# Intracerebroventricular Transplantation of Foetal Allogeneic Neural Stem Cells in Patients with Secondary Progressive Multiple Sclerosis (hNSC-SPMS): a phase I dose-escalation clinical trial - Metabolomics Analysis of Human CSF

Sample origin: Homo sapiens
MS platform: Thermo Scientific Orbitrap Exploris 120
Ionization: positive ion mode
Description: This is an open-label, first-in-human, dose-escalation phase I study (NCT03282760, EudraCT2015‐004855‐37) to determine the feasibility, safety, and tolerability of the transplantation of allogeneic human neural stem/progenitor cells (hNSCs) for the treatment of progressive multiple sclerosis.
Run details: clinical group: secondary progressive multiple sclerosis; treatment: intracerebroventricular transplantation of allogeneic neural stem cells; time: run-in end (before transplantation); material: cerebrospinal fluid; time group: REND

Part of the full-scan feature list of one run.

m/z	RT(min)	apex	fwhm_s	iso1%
860.4588	0.67	1.8e5	1	-
112.8959	0.67	1.5e5	1	-
424.8719	0.68	6.4e5	2	-
446.6705	0.68	6.1e5	2	-
436.6877	0.68	6.0e5	2	-
330.7533	0.68	5.5e5	2	-
422.8749	0.68	5.4e5	2	-
506.6263	0.68	5.0e5	1	-
544.6171	0.68	4.6e5	2	-
274.7917	0.68	4.4e5	2	-
316.9863	0.68	4.2e5	2	-
386.7148	0.68	4.2e5	1	-
504.6294	0.68	4.0e5	1	-
328.7562	0.68	3.8e5	1	-
722.4869	0.68	3.7e5	1	-
724.4840	0.68	3.6e5	1	-
726.4810	0.68	3.2e5	1	-
508.6235	0.68	3.2e5	2	-
212.8389	0.68	3.0e5	2	-
444.6734	0.68	2.8e5	2	-
566.5821	0.68	2.7e5	2	-
562.5881	0.68	2.6e5	1	-
374.9448	0.68	2.5e5	1	-
622.5438	0.68	2.4e5	2	-
716.6646	0.68	2.3e5	2	-
170.9698	0.68	2.2e5	2	-
720.4902	0.68	2.0e5	1	-
259.0277	0.68	2.0e5	2	-
432.9035	0.68	1.8e5	1	-
320.7703	0.68	1.7e5	2	-
740.4586	0.68	1.2e5	1	-
552.6052	0.68	6.7e5	2	-
151.0478	0.68	6.6e5	2	-
271.0399	0.68	6.1e5	1	-
540.7891	0.68	5.9e5	1	-
308.9546	0.68	5.7e5	2	-
610.5637	0.68	5.5e5	2	-
152.0318	0.68	5.4e5	2	-
786.4370	0.68	5.4e5	2	-
328.9985	0.68	5.2e5	1	-
